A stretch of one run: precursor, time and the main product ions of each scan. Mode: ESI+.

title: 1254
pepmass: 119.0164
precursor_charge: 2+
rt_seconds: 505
moz: [55.019, 62.659, 69.811, 73.029, 73.719, 74.991, 75.027, 77.006, 119.016]
intensity: [15, 4, 5, 100, 5, 48, 7, 90, 38]

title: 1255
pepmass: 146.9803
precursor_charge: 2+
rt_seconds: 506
moz: [64.928, 65.935, 86.175, 100.529, 123.965, 146.980]
intensity: [52, 6, 6, 9, 100, 6]

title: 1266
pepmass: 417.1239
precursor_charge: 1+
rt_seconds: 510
moz: [134.032, 174.039, 211.976, 266.075]
intensity: [17, 100, 27, 66]

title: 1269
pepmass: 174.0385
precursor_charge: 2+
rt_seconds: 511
moz: [50.022, 51.723, 77.033, 88.775, 96.907, 115.076, 115.404, 133.840, 157.075, 174.039]
intensity: [1, 1, 1, 1, 1, 3, 1, 1, 1, 100]

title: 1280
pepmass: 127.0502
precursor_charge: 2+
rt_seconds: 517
moz: [81.045, 127.050]
intensity: [100, 21]

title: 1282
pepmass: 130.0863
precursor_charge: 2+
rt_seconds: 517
moz: [56.050, 57.071, 74.097, 84.081, 130.086]
intensity: [4, 4, 3, 100, 25]

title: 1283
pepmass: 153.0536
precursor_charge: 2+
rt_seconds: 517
moz: [55.030, 56.033, 80.025, 81.028, 82.041, 83.044, 93.009, 110.035, 110.054, 111.032, 111.039, 112.051, 128.046, 129.050, 135.030, 135.051, 136.035]
intensity: [14, 9, 5, 4, 6, 8, 5, 31, 7, 10, 66, 6, 11, 16, 16, 7, 100]

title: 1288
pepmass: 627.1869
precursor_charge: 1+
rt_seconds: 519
moz: [174.039, 325.088]
intensity: [100, 89]

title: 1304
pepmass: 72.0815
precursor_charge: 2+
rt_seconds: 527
moz: [53.039, 55.055, 56.050, 57.058, 72.081]
intensity: [4, 100, 4, 26, 62]

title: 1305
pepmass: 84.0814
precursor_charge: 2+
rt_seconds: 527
moz: [54.050, 55.055, 56.050, 59.152, 67.055, 74.409, 84.081, 88.359]
intensity: [1, 3, 25, 1, 3, 1, 100, 2]

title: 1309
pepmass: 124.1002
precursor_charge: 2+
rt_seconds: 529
moz: [59.068, 77.092, 83.061]
intensity: [21, 100, 5]

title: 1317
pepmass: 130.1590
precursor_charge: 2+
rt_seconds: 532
moz: [56.050, 84.081, 130.159]
intensity: [5, 100, 4]

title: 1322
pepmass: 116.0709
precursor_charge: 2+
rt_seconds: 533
moz: [70.066, 116.071]
intensity: [100, 18]

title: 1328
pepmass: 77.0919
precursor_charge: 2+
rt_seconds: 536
moz: [57.053, 59.068, 60.057, 61.065, 77.092]
intensity: [3, 100, 4, 20, 50]

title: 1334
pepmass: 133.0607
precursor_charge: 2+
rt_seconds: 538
moz: [57.261, 65.165, 69.112, 69.438, 72.045, 73.040, 90.056, 115.051, 115.401, 126.581, 126.693]
intensity: [12, 13, 13, 11, 45, 33, 100, 90, 20, 12, 16]

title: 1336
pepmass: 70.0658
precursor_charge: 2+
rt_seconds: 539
moz: [68.050, 70.066]
intensity: [2, 100]

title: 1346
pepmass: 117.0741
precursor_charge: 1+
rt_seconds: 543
moz: [70.066, 71.069, 117.074]
intensity: [28, 100, 22]

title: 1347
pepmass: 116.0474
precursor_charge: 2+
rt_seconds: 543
moz: [70.066]
intensity: [100]

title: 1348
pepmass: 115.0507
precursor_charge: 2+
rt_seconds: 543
moz: [52.557, 55.019, 56.014, 57.446, 68.799, 70.029, 70.066, 72.045, 73.040, 88.360, 96.934, 98.024, 115.050, 120.593, 132.687]
intensity: [6, 30, 8, 7, 7, 27, 9, 19, 100, 7, 7, 12, 37, 6, 6]

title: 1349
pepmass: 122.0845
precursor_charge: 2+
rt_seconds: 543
moz: [75.076, 122.085]
intensity: [100, 20]

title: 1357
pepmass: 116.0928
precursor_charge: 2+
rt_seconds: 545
moz: [70.066]
intensity: [100]

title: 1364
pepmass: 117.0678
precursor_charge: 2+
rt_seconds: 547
moz: [70.066, 71.069]
intensity: [28, 100]

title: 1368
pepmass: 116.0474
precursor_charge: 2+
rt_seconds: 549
moz: [70.066]
intensity: [100]

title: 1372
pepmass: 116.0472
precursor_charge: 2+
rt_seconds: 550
moz: [70.066]
intensity: [100]

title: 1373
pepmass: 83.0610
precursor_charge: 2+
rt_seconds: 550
moz: [83.061, 92.213, 98.434]
intensity: [100, 51, 50]

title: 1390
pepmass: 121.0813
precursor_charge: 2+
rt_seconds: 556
moz: [54.171, 74.073, 74.079, 75.076, 80.118, 92.980, 121.081, 135.544]
intensity: [2, 100, 21, 15, 2, 2, 22, 2]

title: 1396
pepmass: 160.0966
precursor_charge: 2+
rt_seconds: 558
moz: [57.034, 59.764, 60.082, 67.141, 70.066, 71.073, 72.081, 75.233, 82.066, 87.093, 100.076, 101.060, 107.900, 114.091, 150.642, 157.082, 160.097]
intensity: [1, 1, 1, 1, 3, 1, 4, 1, 1, 1, 42, 2, 1, 3, 1, 2, 100]

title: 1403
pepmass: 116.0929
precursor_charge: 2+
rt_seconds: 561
moz: [70.066]
intensity: [100]

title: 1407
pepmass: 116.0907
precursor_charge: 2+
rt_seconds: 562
moz: [70.066]
intensity: [100]

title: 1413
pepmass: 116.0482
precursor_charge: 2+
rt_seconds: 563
moz: [70.066]
intensity: [100]

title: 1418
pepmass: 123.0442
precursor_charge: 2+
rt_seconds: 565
moz: [53.039, 67.055, 77.039, 95.050, 105.045, 123.044]
intensity: [10, 3, 8, 100, 6, 34]

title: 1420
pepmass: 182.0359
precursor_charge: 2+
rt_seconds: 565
moz: [77.039, 91.055, 95.050, 107.050, 119.049, 123.044, 136.076, 147.044, 165.055]
intensity: [2, 51, 20, 4, 23, 29, 100, 17, 68]

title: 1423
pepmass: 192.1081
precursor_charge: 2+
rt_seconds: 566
moz: [98.078, 101.070, 114.073, 127.076, 130.068, 145.100, 156.074, 174.085, 192.108]
intensity: [52, 20, 4, 22, 27, 100, 16, 68, 11]

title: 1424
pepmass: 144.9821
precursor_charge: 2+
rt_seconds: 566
moz: [57.910, 58.238, 58.559, 62.930, 65.570, 70.056, 80.458, 85.344, 98.078, 103.956, 111.495, 114.073, 120.923, 121.966, 127.076, 144.982, 152.853, 161.126]
intensity: [3, 3, 3, 56, 3, 5, 3, 3, 52, 5, 3, 4, 3, 100, 23, 10, 2, 3]

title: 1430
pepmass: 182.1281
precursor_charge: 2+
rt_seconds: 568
moz: [77.039, 91.055, 95.050, 107.050, 119.049, 123.044, 136.076, 147.044, 165.055]
intensity: [2, 56, 20, 3, 24, 29, 100, 17, 70]

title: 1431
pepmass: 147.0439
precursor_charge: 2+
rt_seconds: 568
moz: [64.928, 65.039, 91.055, 101.080, 103.055, 119.049, 123.964, 147.044]
intensity: [6, 15, 56, 11, 7, 100, 10, 44]

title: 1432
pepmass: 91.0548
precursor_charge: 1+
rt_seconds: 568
moz: [51.291, 65.039, 73.501, 91.055]
intensity: [3, 23, 2, 100]

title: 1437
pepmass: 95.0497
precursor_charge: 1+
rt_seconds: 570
moz: [51.024, 53.039, 77.039, 95.050]
intensity: [4, 17, 7, 100]

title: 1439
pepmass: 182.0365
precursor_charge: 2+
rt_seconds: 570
moz: [77.039, 91.055, 95.050, 107.050, 119.049, 123.044, 136.076, 147.044, 165.055]
intensity: [2, 48, 19, 3, 22, 29, 100, 17, 68]

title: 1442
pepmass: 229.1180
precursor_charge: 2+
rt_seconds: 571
moz: [58.066, 60.082, 68.050, 70.066, 96.081, 114.055, 114.092, 132.066, 142.086, 214.922, 229.118]
intensity: [8, 5, 3, 100, 5, 2, 2, 8, 13, 5, 20]

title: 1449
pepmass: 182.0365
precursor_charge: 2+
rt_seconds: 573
moz: [65.039, 91.055, 95.050, 107.050, 119.049, 123.044, 136.076, 147.044, 165.055]
intensity: [2, 55, 21, 4, 25, 30, 100, 17, 67]

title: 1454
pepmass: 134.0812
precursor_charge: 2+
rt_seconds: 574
moz: [58.423, 60.293, 70.066, 76.347, 78.271, 79.055, 88.076, 98.060, 98.097, 98.173, 106.066, 115.405, 116.071, 116.107, 134.081]
intensity: [2, 2, 42, 2, 3, 3, 100, 5, 12, 3, 3, 3, 18, 3, 11]

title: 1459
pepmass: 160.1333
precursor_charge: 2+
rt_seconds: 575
moz: [55.055, 58.066, 59.050, 60.082, 83.050, 101.060, 160.133]
intensity: [22, 1, 6, 26, 6, 25, 100]

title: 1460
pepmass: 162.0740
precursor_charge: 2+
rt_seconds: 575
moz: [57.034, 58.066, 59.074, 60.082, 85.029, 102.092, 103.039]
intensity: [13, 7, 7, 100, 44, 36, 81]

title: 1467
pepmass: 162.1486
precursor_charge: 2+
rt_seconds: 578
moz: [57.034, 58.066, 59.074, 60.082, 85.029, 102.092, 103.039]
intensity: [14, 8, 6, 100, 47, 36, 84]

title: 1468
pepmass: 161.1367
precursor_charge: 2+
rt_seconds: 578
moz: [55.055, 56.058, 58.066, 59.050, 59.069, 60.053, 60.082, 61.085, 83.050, 84.045, 84.053, 101.060, 102.064, 113.900, 115.087, 115.403, 130.051, 144.066, 145.799, 161.137, 174.476]
intensity: [12, 10, 1, 3, 1, 2, 17, 10, 3, 3, 4, 10, 16, 1, 1, 1, 1, 2, 1, 100, 1]

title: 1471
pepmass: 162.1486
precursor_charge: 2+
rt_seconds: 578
moz: [57.034, 58.066, 59.074, 60.082, 85.029, 102.092, 103.039]
intensity: [16, 9, 7, 100, 46, 37, 81]

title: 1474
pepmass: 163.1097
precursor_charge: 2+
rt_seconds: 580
moz: [57.034, 58.038, 58.066, 59.069, 59.074, 60.082, 61.085, 85.029, 86.032, 102.092, 103.039, 103.095, 104.043]
intensity: [15, 13, 7, 5, 6, 100, 66, 37, 43, 17, 62, 39, 79]

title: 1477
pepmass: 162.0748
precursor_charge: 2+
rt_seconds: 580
moz: [57.034, 58.066, 59.074, 60.082, 85.029, 102.092, 103.039]
intensity: [15, 9, 7, 100, 49, 38, 84]

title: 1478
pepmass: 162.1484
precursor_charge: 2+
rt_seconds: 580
moz: [57.034, 58.066, 59.074, 60.082, 85.029, 102.092, 103.039]
intensity: [15, 9, 7, 100, 49, 36, 89]

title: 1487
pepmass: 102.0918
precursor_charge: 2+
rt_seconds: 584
moz: [58.066, 58.583, 59.074, 59.325, 64.096, 66.265, 69.203, 102.092]
intensity: [50, 3, 50, 4, 3, 3, 4, 100]

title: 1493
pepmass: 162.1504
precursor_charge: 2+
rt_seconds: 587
moz: [57.034, 58.066, 59.074, 60.082, 85.029, 102.092, 103.039]
intensity: [18, 10, 7, 100, 54, 45, 91]

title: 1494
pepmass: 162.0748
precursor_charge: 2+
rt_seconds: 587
moz: [57.034, 58.066, 59.074, 60.082, 85.029, 102.092, 103.039]
intensity: [15, 9, 6, 100, 46, 37, 83]

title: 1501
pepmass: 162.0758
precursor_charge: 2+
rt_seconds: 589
moz: [57.034, 58.066, 59.074, 60.082, 85.029, 102.092, 103.039]
intensity: [16, 8, 8, 100, 49, 37, 84]

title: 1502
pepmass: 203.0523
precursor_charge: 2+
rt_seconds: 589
moz: [70.066, 203.053, 217.669]
intensity: [100, 73, 6]

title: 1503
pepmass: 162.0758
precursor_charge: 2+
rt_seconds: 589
moz: [57.034, 58.066, 59.074, 60.082, 85.029, 102.092, 103.039]
intensity: [12, 8, 5, 100, 42, 34, 82]

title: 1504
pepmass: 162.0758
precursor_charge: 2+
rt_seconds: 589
moz: [57.034, 58.066, 59.074, 60.082, 85.029, 102.092, 103.039]
intensity: [14, 9, 7, 100, 50, 35, 86]

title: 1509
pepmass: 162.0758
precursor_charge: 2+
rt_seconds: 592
moz: [57.034, 58.066, 59.074, 60.082, 85.029, 102.092, 103.039]
intensity: [13, 7, 6, 100, 41, 35, 87]

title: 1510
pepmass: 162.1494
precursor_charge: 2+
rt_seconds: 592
moz: [57.034, 58.066, 59.074, 60.082, 85.029, 102.092, 103.039]
intensity: [17, 10, 7, 100, 52, 40, 84]

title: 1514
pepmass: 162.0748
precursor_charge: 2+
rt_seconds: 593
moz: [57.034, 58.066, 59.074, 60.082, 85.029, 102.092, 103.039]
intensity: [15, 7, 7, 100, 47, 34, 86]

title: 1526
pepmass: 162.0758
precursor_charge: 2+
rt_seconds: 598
moz: [57.034, 58.066, 59.074, 60.082, 85.029, 102.092, 103.039]
intensity: [15, 10, 8, 100, 49, 37, 87]

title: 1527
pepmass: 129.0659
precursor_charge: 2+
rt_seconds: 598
moz: [52.446, 56.852, 59.061, 62.161, 64.077, 64.087, 83.061, 88.040, 93.544, 100.040, 101.072, 106.237, 129.066]
intensity: [3, 3, 7, 3, 3, 3, 100, 5, 3, 12, 6, 3, 50]

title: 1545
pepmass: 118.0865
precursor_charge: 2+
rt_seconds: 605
moz: [53.765, 55.055, 58.066, 59.074, 69.034, 71.050, 72.081, 82.065, 87.045, 100.076, 100.529, 106.873, 118.087]
intensity: [2, 2, 3, 4, 19, 3, 8, 5, 100, 37, 2, 2, 28]

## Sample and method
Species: Mus musculus
MS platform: Thermo Q Exactive HF hybrid Orbitrap
Health: hyperglycemia-associated retinopathy (phase I ROP model)
Material: Retina
Extract: 80% methanol
Time: postnatal day 10
Method: HILIC; SeQuant ZIC-pHILIC (150 x 2.1mm, 5um)
Strain: C57BL/6J
Treatment: streptozotocin 50 mg/kg/day i.p. P1-P9
Title: Postnatal hyperglycemia alters amino acid profile in retinas
Accession: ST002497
